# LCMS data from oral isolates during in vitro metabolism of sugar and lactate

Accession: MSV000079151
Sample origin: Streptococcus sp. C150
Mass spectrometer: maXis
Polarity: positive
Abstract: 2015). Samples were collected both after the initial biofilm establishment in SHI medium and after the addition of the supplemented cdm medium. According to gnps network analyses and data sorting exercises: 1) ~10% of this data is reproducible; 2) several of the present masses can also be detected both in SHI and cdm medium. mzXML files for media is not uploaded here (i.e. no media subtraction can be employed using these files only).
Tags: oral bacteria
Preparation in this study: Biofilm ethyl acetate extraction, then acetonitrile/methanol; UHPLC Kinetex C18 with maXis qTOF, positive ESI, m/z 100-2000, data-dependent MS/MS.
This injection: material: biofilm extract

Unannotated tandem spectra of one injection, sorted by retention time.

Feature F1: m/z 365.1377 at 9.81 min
# STRONG
365.1349
# MEDIUM
327.2306
# WEAK
325.2146 / 327.9975 / 182.9283 / 288.9444 / 288.8970 / 336.1160 / 110.1039 / 303.2513 / 325.1732 / 103.9422 / 349.2014 / 183.1141 / 299.1790 / 324.1942 / 306.2448 / 348.2834 / 349.2832 / 345.2408 / 212.1992 / 341.1483

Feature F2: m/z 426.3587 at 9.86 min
# STRONG
426.3572
# MEDIUM
337.2057
# WEAK
424.2776 / 355.2061 / 265.2527 / 363.2719 / 242.1434 / 421.1842 / 385.2306 / 319.2005 / 359.1415 / 424.3473 / 241.1442 / 365.1976 / 346.2474 / 266.8855 / 343.2321 / 305.0840 / 307.3826 / 334.1090 / 379.1804 / 394.0262

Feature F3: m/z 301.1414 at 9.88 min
# STRONG
301.1401
# MEDIUM
285.2239
# WEAK
231.9890 / 290.1331 / 146.1049 / 201.0856 / 131.0872 / 213.9743 / 199.1122 / 221.2195 / 175.9307 / 221.1337 / 299.1982 / 299.2479 / 148.8966 / 257.1154 / 259.2900 / 119.0799 / 204.0997 / 257.2335 / 137.9771 / 264.7958

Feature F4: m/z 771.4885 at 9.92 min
# STRONG
771.4848
# MEDIUM
528.0089 / 259.9217 / 588.0947 / 689.0988 / 645.1848 / 768.4282 / 257.2494 / 742.8803 / 215.1432 / 686.0668 / 744.8290 / 153.0610 / 729.1824 / 490.3463 / 554.4630 / 643.2855
# WEAK
373.9511 / 288.9206 / 702.0634 / 723.0955 / 371.1469

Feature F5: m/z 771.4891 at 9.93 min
# STRONG
771.4841
# MEDIUM
371.1700 / 149.0666 / 638.9820 / 288.2411 / 714.8462 / 426.3666 / 563.2562 / 701.9158 / 235.9127 / 715.1541 / 389.2643 / 769.9461 / 283.1750 / 744.9702
# WEAK
385.1367 / 583.1149 / 301.1374 / 644.0126 / 175.0501 / 500.9668 / 625.6652

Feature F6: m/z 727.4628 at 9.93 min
# STRONG
727.4559
# MEDIUM
365.1393 / 581.0646 / 464.8356 / 146.9866 / 586.4453 / 666.7967 / 371.0089 / 158.9621 / 590.5567 / 589.5629 / 613.9474 / 633.8158 / 357.2468 / 392.3054 / 470.9270 / 164.9212 / 259.1105 / 335.1282
# WEAK
594.9487 / 655.8137 / 703.3613

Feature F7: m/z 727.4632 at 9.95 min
# STRONG
727.4566
# MEDIUM
169.1213 / 646.8036
# WEAK
557.1234 / 344.1692 / 271.1420 / 313.2161 / 647.1580 / 660.9664 / 134.0869 / 158.9622 / 663.1069 / 682.4124 / 416.9226 / 678.7469 / 679.7532 / 177.0809 / 184.0714 / 308.2935 / 469.3391 / 337.1277 / 495.9017

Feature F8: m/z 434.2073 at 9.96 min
# STRONG
434.2072
# MEDIUM
404.1598 / 360.1567 / 243.8932 / 397.0183 / 405.1671 / 419.1796 / 286.9047 / 344.1331 / 150.1304 / 214.9156 / 377.9064 / 412.8001 / 416.1862 / 386.1533 / 317.1556 / 366.4460 / 396.0157 / 417.9920 / 235.1308 / 261.8147 / 388.1578

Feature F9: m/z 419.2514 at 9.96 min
# STRONG
419.2508
# MEDIUM
337.2008 / 150.1304 / 374.8985 / 296.0409 / 377.1778 / 189.0184 / 133.0954 / 379.8937 / 105.1060 / 334.2799 / 361.1923 / 260.1207 / 397.1729 / 132.9233 / 378.1540 / 265.0840 / 294.8778 / 220.9354 / 354.1502 / 221.1514 / 222.0135

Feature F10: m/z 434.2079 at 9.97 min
# STRONG
434.2073 / 404.1566 / 359.1626
# MEDIUM
344.1384 / 419.1823 / 386.1500 / 387.1467 / 345.1451 / 358.1501 / 388.1461 / 137.1345 / 239.1210 / 377.1330 / 420.1758 / 389.1301 / 397.1452 / 405.1561
# WEAK
315.3577 / 367.1169 / 329.1148 / 209.1172 / 214.1053

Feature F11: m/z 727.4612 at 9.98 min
# STRONG
727.4583
# WEAK
146.9843 / 271.0175 / 641.3518 / 650.6917 / 711.1098 / 414.2773 / 375.1939 / 430.9156 / 200.9474 / 500.7754 / 249.2244 / 530.0002 / 151.1490 / 569.0240 / 623.2484 / 725.0128 / 416.4270 / 448.3069 / 528.7822 / 378.2663 / 583.9612

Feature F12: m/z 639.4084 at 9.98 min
# STRONG
639.4003
# MEDIUM
301.1395 / 364.2815
# WEAK
547.8845 / 365.1283 / 183.1248 / 310.6645 / 558.9052 / 243.1230 / 127.0468 / 271.1485 / 313.2149 / 365.2546 / 359.2061 / 475.0913 / 246.1112 / 329.0102 / 279.1073 / 337.1074 / 208.9333 / 622.0118 / 140.0797

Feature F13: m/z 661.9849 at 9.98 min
# STRONG
659.9860
# MEDIUM
301.1375 / 598.6584 / 263.1822 / 295.9245 / 364.2864 / 345.2334 / 616.0945 / 606.4455 / 360.3154 / 483.3556 / 373.2060 / 553.8026 / 211.1250 / 536.9136 / 596.7900 / 365.1329 / 595.6772 / 660.1583 / 233.9878 / 426.8229 / 578.8265

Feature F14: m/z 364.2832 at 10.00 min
# STRONG
364.2828
# MEDIUM
326.2041 / 323.1986 / 251.0690 / 233.0694 / 325.2092 / 275.1449 / 101.9552 / 322.8448 / 127.1097 / 283.1952 / 285.1377
# WEAK
97.9914 / 214.1607 / 229.9504 / 298.8900 / 326.2365 / 184.0741 / 317.3790 / 173.1306 / 201.0179 / 361.2302

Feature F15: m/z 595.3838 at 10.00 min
# STRONG
595.3781
# MEDIUM
327.2319 / 324.1969 / 323.1989
# WEAK
336.2368 / 244.1202 / 558.7265 / 428.0450 / 593.8814 / 498.9423 / 310.8891 / 275.1581 / 575.4703 / 535.1166 / 312.0936 / 416.1875 / 243.1199 / 251.1068 / 487.9037 / 552.2067 / 443.1850 / 578.3766

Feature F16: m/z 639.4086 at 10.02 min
# STRONG
639.4071
# MEDIUM
327.2338
# WEAK
337.1050 / 328.2351 / 633.3002 / 553.3022 / 596.2020 / 633.1299 / 392.2229 / 584.7603 / 156.0773 / 118.1609 / 214.1112 / 329.2305 / 474.1806 / 216.1107 / 155.0149 / 409.1892 / 169.0592 / 184.0741 / 339.1917 / 288.1602

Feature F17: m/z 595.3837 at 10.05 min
# STRONG
595.3832
# MEDIUM
327.2277 / 509.2646
# WEAK
329.2291 / 214.0471 / 171.0615 / 266.9211 / 367.8037 / 469.2401 / 527.8355 / 259.1071 / 407.3836 / 274.1522 / 264.2650 / 219.0699 / 325.2200 / 347.1516 / 419.1730 / 316.7341 / 339.3130 / 476.9279 / 288.8836

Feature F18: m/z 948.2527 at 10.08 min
# STRONG
327.2280
# MEDIUM
328.2313 / 325.2129 / 644.0075
# WEAK
852.7821 / 331.2240 / 611.8538 / 944.0208 / 870.6237 / 437.9176 / 505.1497 / 646.0197 / 788.0435 / 691.0337 / 659.1669 / 902.1924 / 858.6621 / 339.1957 / 323.1989 / 326.2094 / 327.2769 / 329.2376

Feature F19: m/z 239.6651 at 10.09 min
# STRONG
225.1452
# MEDIUM
218.1385 / 204.1197 / 165.1003 / 169.0903 / 140.0986 / 189.0980 / 135.0542 / 226.1467 / 193.0400 / 173.0750 / 175.0789 / 137.0716 / 154.1130 / 143.0729 / 150.1304 / 179.1180 / 181.0919 / 149.0691 / 195.9571 / 203.1086 / 188.1030

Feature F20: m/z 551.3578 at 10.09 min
# STRONG
551.3549
# MEDIUM
465.2480
# WEAK
271.1501 / 478.0387 / 497.6673 / 458.8524 / 249.1585 / 147.0471 / 425.2251 / 372.3828 / 466.2348 / 127.0357 / 297.0178 / 142.0582 / 241.0793 / 343.8961 / 541.1091 / 506.2998 / 548.8214 / 170.0960 / 476.9539 / 199.0196

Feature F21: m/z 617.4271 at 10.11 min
# STRONG
539.9997 / 477.9781 / 327.2269 / 313.2143 / 557.1589 / 133.0840 / 246.0020 / 299.1860 / 491.2813
# MEDIUM
326.8695 / 168.0000 / 434.9614 / 511.1163 / 191.9879 / 311.2083 / 352.9678 / 354.9284 / 471.5666 / 478.0259 / 209.1143 / 325.2140 / 585.3618

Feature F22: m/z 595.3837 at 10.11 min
# STRONG
595.3797
# WEAK
327.2243 / 509.2713 / 331.1653 / 284.9462 / 139.0734 / 326.2222 / 127.0369 / 243.1190 / 317.1735 / 142.0654 / 155.0744 / 531.7200 / 227.1254 / 374.4557 / 550.3098 / 271.1585 / 185.0719 / 244.1293 / 285.8708 / 203.9747 / 300.1714

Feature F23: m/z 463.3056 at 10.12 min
# STRONG
463.3025
# MEDIUM
337.1620 / 377.1924 / 273.0034 / 386.1844 / 302.2126
# WEAK
327.0458 / 455.7032 / 292.9332 / 402.2063 / 433.7503 / 338.1665 / 337.9726 / 428.3293 / 105.0673 / 460.9095 / 112.9941 / 188.0675 / 225.1710 / 415.2502 / 162.9185 / 258.0354

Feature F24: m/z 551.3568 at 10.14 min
# STRONG
551.3548
# WEAK
127.0365 / 548.3532 / 199.0916 / 287.1386 / 150.1279 / 342.3329 / 465.2340 / 245.1020 / 139.0804 / 466.2422 / 467.2635 / 155.0669 / 519.0157 / 142.0605 / 235.9861 / 270.0387 / 425.2036 / 445.2402 / 341.2181 / 186.0829 / 482.7782

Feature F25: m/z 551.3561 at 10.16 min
# STRONG
551.3542
# WEAK
281.9439 / 426.0461 / 141.0471 / 331.1809 / 259.1106 / 462.8083 / 472.8206 / 513.2780 / 214.0500 / 244.1232 / 272.9934 / 186.0885 / 289.1575 / 382.9448 / 540.3129 / 243.1167 / 504.8632 / 135.0033 / 341.9133 / 342.1893 / 407.1424

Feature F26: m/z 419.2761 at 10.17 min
# STRONG
419.2744
# WEAK
333.1595 / 385.9612 / 400.3682 / 349.9269 / 349.1195 / 167.9122 / 378.2817 / 243.1757 / 173.0441 / 295.1957 / 260.9141 / 352.1978 / 380.2739 / 142.0582 / 290.8962 / 297.1171 / 396.2176 / 195.9291 / 325.2162 / 299.9023 / 389.7946

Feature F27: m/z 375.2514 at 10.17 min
# STRONG
375.2481
# MEDIUM
315.9376 / 320.8666 / 289.1474 / 229.0127 / 322.9305 / 346.1251 / 317.9891 / 194.1087 / 371.2083
# WEAK
192.8878 / 373.1626 / 291.2120 / 193.9313 / 255.1724 / 313.1139 / 271.9782 / 336.2002 / 344.8488 / 159.1228 / 222.0520 / 265.9402

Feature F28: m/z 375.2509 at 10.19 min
# STRONG
375.2501
# MEDIUM
276.9902 / 188.1440 / 311.9425 / 250.9335 / 329.9243 / 331.8719 / 333.8763 / 249.1114
# WEAK
328.1553 / 233.1515 / 305.0702 / 299.9921 / 169.0722 / 276.8974 / 352.9268 / 356.1457 / 130.9961 / 165.1310 / 229.0761 / 254.8103 / 154.9332

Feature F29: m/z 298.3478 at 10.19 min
# STRONG
298.3453
# MEDIUM
213.9191 / 97.1050 / 279.9026 / 118.0722 / 115.0576 / 155.0942 / 189.1034 / 253.1927 / 194.1837 / 268.3018 / 158.9283 / 278.0511 / 172.1239 / 257.2512 / 161.1376 / 239.2319 / 239.2547 / 123.1118 / 124.1186 / 259.9154 / 283.2120

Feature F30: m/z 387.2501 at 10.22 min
# STRONG
387.2501
# MEDIUM
327.2309 / 326.2150 / 385.2978 / 268.0997 / 371.2346 / 241.0021 / 363.9399 / 355.1174 / 368.2505 / 213.0845 / 277.1061 / 333.9381 / 368.0367 / 332.2386
# WEAK
216.0932 / 265.2690 / 344.8712 / 132.1032 / 241.9639 / 348.2576 / 332.1222

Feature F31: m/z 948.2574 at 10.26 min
# STRONG
327.2295 / 325.2122 / 644.0107
# MEDIUM
326.2159 / 328.2322 / 471.8172 / 787.7415 / 331.2196 / 615.8427 / 646.0346 / 324.2014 / 407.2911 / 135.0010 / 332.2345 / 728.9784 / 860.1963 / 328.1985 / 643.8690 / 264.7019 / 664.8250 / 840.0380 / 861.2590

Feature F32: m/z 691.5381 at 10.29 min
# STRONG
184.0735
# MEDIUM
691.5332 / 473.3531 / 612.0457 / 226.9574 / 415.2826 / 597.0284 / 375.2494 / 606.6025 / 506.8866 / 389.2487 / 98.9849 / 441.2682 / 380.1615 / 364.8630 / 644.1594 / 335.8756 / 337.0913 / 375.1453 / 392.2938 / 502.1705
# WEAK
481.9653

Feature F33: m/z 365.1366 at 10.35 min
# STRONG
327.2277 / 365.1355
# MEDIUM
325.2127 / 323.2012 / 242.0723 / 194.8832 / 331.2052 / 326.2196 / 178.9982 / 333.0477 / 212.0573 / 203.0690 / 154.0847 / 236.8829 / 254.0897 / 327.6508 / 149.0181 / 285.2285
# WEAK
297.1790 / 318.9162 / 363.2379 / 324.1944

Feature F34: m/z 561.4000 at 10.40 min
# STRONG
561.3973
# MEDIUM
194.9026 / 511.7372 / 318.8521 / 396.2217 / 467.9088 / 475.7419 / 459.0356 / 366.9034 / 253.1422 / 305.2509 / 400.1652 / 392.8734 / 407.7909 / 417.2966 / 391.8169 / 559.3052
# WEAK
500.7882 / 544.8143 / 176.9485 / 531.3711 / 369.0910

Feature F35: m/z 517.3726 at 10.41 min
# STRONG
517.3683
# MEDIUM
212.9101 / 402.1423 / 444.7868 / 305.9119 / 325.2159 / 179.0061 / 245.0819 / 385.1837 / 459.2062 / 353.1510 / 437.2846 / 312.9062 / 491.9299 / 460.8667 / 208.0393 / 462.8341 / 494.2500
# WEAK
470.1932 / 499.3068 / 456.2220 / 365.9434

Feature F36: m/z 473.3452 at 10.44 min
# STRONG
473.3430
# MEDIUM
173.0783 / 428.3087 / 442.2638 / 445.7991 / 386.9708 / 227.9810 / 353.9669 / 435.3185 / 455.2953
# WEAK
141.9468 / 405.1693 / 454.2830 / 467.2117 / 344.9562 / 471.3506 / 434.2229 / 353.0314 / 345.1817 / 380.1693 / 452.2260 / 295.0868

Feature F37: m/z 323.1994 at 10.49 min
# STRONG
323.1959
# MEDIUM
321.2410 / 186.2213 / 311.9706 / 135.1214 / 101.9552 / 191.1863 / 207.1677 / 285.1848 / 142.0179 / 271.1093 / 305.2489 / 223.8768 / 107.0822 / 133.1001 / 306.2672 / 306.9118 / 178.8891 / 244.2104 / 255.9043 / 185.9284 / 248.9041

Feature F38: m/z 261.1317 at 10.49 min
# STRONG
261.1294
# MEDIUM
103.0069 / 251.0848 / 246.0957 / 216.1897 / 249.0957
# WEAK
145.0724 / 222.1826 / 135.0774 / 259.0947 / 180.9606 / 97.9383 / 130.0774 / 145.9342 / 147.0857 / 235.9801 / 258.7360 / 259.2762

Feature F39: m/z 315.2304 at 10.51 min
# STRONG
315.2263
# MEDIUM
313.2169 / 215.9498 / 230.8839 / 293.6796 / 297.0795 / 222.1441 / 177.8551 / 270.0682 / 294.0992 / 193.9924 / 277.9018 / 252.8824 / 306.6852 / 159.9172 / 202.9782 / 231.0261
# WEAK
224.1031 / 285.1008 / 232.9297 / 255.1757 / 290.2654

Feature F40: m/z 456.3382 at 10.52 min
# STRONG
456.3347
# MEDIUM
303.6917 / 150.1304 / 336.3098 / 327.2150 / 412.2745 / 435.2977 / 395.1727 / 448.9435 / 377.1593 / 413.1363 / 230.8567 / 362.0781 / 365.8254 / 408.9034 / 413.7348
# WEAK
308.9164 / 398.3877 / 325.2057 / 413.2532 / 385.9419 / 346.9329

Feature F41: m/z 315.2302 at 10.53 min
# STRONG
315.2264
# MEDIUM
268.1420 / 313.2137 / 292.9604 / 149.0594 / 275.1978
# WEAK
158.9396 / 177.0889 / 211.0990 / 230.8839 / 223.0794 / 268.2952 / 259.1971 / 267.2108 / 210.8851 / 258.0450 / 227.0983 / 274.9304 / 145.0148 / 274.8413 / 286.8036 / 294.3621

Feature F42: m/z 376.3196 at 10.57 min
# STRONG
376.3164
# MEDIUM
374.2323 / 218.0166 / 313.2091
# WEAK
208.1025 / 211.8892 / 370.8711 / 158.9095 / 253.1356 / 192.9764 / 374.3132 / 268.0378 / 317.1132 / 374.2015 / 289.1779 / 315.9306 / 250.9523 / 282.8839 / 328.9561 / 290.9982 / 315.2341 / 266.9246

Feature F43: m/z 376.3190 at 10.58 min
# STRONG
376.3179
# MEDIUM
319.9407 / 314.2139 / 312.8361 / 355.1812 / 289.8960
# WEAK
352.4297 / 307.9623 / 173.1333 / 184.0739 / 357.2358 / 374.2209 / 363.2076 / 333.1676 / 310.9241 / 310.1945 / 295.2131 / 335.1941 / 373.6706 / 360.0475

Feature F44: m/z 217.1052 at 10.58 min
# STRONG
217.1044
# MEDIUM
187.0074 / 158.9623 / 176.9592 / 176.9963
# WEAK
170.9406 / 129.0219 / 153.0144

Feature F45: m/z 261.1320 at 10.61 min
# STRONG
261.1321
# MEDIUM
240.1348 / 236.9810 / 161.9801 / 259.0820 / 198.0046 / 147.0544 / 213.1049 / 161.1023 / 196.0909 / 192.9627 / 222.1887 / 259.2813 / 160.9861 / 174.1378
# WEAK
238.0361 / 184.9447 / 158.9121 / 203.0350 / 203.1399 / 221.8951 / 196.9084

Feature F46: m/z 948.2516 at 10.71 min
# STRONG
327.2294
# MEDIUM
328.2309 / 644.0141
# WEAK
329.2396 / 327.3267 / 325.2117 / 478.4547 / 323.2762 / 158.9622 / 445.9756 / 466.1714 / 727.8132 / 343.1990 / 330.2388 / 198.1222 / 501.1632 / 646.5661 / 368.2505 / 323.2097 / 794.6722 / 869.6141 / 883.6617

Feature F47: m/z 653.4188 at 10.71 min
# STRONG
327.2278
# MEDIUM
328.2316 / 340.1971 / 349.1867 / 650.4308 / 249.0203 / 258.8769 / 489.8048 / 382.9645 / 351.8247 / 470.7848 / 227.0264 / 327.2798 / 352.2541 / 500.8469 / 524.9407 / 195.8958 / 427.1686 / 533.1252 / 227.0504 / 616.1832
# WEAK
619.1910

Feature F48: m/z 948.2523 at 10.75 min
# STRONG
327.2300 / 644.0076
# MEDIUM
328.2347 / 325.2122 / 329.2430 / 120.0789 / 795.4354 / 326.3552 / 842.7400 / 331.2523 / 343.2101 / 730.9843 / 554.7961 / 850.1224 / 616.1936 / 324.2015 / 689.3919 / 350.0165 / 838.7698 / 330.2641 / 633.2452 / 768.7543

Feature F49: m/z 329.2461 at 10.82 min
# STRONG
329.2448 / 327.2302
# WEAK
286.3117 / 155.0025 / 327.3715 / 194.0838 / 244.1762 / 227.9449 / 308.1962 / 199.1487 / 184.0903 / 257.0740 / 327.3063 / 287.3131 / 157.1033 / 272.8554 / 176.8876 / 318.9801 / 226.8974 / 156.8864 / 211.0788 / 295.0967

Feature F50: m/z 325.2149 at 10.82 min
# STRONG
286.3098 / 323.1996 / 109.1017 / 323.3599 / 215.0937 / 281.1559 / 264.9675 / 267.9335 / 95.0818 / 305.1571 / 317.7940
# MEDIUM
190.9552 / 207.9877 / 306.2393 / 192.9377 / 305.2475 / 235.8761 / 243.0889 / 170.9483 / 285.2769 / 186.2243 / 160.0531

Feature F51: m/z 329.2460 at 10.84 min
# STRONG
329.2445 / 327.2280
# MEDIUM
286.3084
# WEAK
287.3109 / 130.1546 / 271.2404 / 107.9614 / 243.1634 / 288.9272 / 313.2549 / 268.2659 / 247.8847 / 256.1081 / 310.8818 / 313.2021 / 176.8903 / 272.2443 / 186.2216 / 325.7119 / 296.1952 / 187.1461 / 200.8938

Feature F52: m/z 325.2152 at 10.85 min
# STRONG
325.2125 / 323.1913 / 224.0733
# MEDIUM
280.9658 / 283.1983 / 280.9339 / 286.3153 / 95.0857 / 195.1500 / 121.1019 / 238.8903 / 309.2697 / 217.1887 / 163.0278 / 243.9617 / 285.8405 / 283.2857 / 175.1476 / 130.9961 / 272.2476 / 286.2781 / 239.8911

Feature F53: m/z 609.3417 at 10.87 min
# STRONG
609.3355
# MEDIUM
332.8153 / 465.9093 / 327.2403 / 337.1060 / 515.5127
# WEAK
123.0411 / 247.9694 / 358.8928 / 550.4313 / 566.9517 / 311.2610 / 318.0070 / 396.8956 / 465.3940 / 521.2129 / 470.0855 / 607.4054 / 564.4854 / 397.9986 / 270.0225 / 570.1358

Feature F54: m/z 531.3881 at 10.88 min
# STRONG
531.3851
# MEDIUM
363.2227 / 454.8539 / 184.0688 / 294.9806 / 515.2145 / 263.1533 / 396.2140 / 469.9432 / 269.9408 / 398.8885 / 493.3171
# WEAK
376.9671 / 484.2445 / 529.0754 / 464.9089 / 150.9730 / 184.8851 / 478.3285 / 493.1492 / 265.1782 / 513.2964

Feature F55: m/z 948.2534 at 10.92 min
# STRONG
327.2295 / 644.0094
# MEDIUM
328.2348 / 329.2402 / 325.2108 / 645.0214 / 359.2510 / 734.2920 / 129.9890 / 330.2714 / 345.2402 / 936.9715 / 241.9051 / 323.1596 / 331.2269 / 323.1953 / 551.8282 / 606.7350 / 701.1467 / 662.0059 / 355.1324 / 861.7559

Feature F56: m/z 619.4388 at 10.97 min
# STRONG
540.0061 / 413.9778 / 455.9865
# MEDIUM
558.0165 / 393.9716 / 477.9886 / 415.9690 / 475.9897 / 353.9547 / 619.4381 / 395.9716 / 267.9389 / 289.9414 / 331.9536 / 291.9375 / 268.9825 / 287.9456 / 371.9700 / 245.9350 / 398.9641 / 334.9427 / 352.9688

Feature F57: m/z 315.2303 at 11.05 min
# STRONG
315.2300
# MEDIUM
313.3610 / 312.3751 / 140.9196 / 296.1987 / 258.9410 / 161.9420 / 252.8762 / 149.0595 / 203.8951 / 222.0938 / 105.0347 / 172.1005
# WEAK
257.0933 / 163.1092 / 299.1414 / 272.2904 / 183.1169 / 227.2365 / 100.9910 / 313.2163 / 170.1064

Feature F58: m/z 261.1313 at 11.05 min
# STRONG
261.1297
# MEDIUM
259.2770 / 227.1915 / 247.0739 / 240.1903 / 191.0873
# WEAK
159.1104 / 203.9435

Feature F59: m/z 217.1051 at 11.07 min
# STRONG
217.1037
# MEDIUM
214.9917 / 205.1418 / 150.0964 / 213.0817 / 176.9698 / 174.9976 / 155.9879 / 198.0998 / 153.9390
# WEAK
140.9574 / 139.8844

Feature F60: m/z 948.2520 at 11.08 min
# STRONG
644.0102 / 327.2252
# MEDIUM
329.2445 / 645.0077 / 325.2105 / 328.2343 / 578.5255 / 326.2220 / 330.2472 / 943.9906 / 323.2528 / 430.8788 / 657.8241 / 700.7939 / 649.8345 / 660.6089 / 680.5220 / 581.6124
# WEAK
650.8242 / 883.8810 / 621.6154 / 802.0052
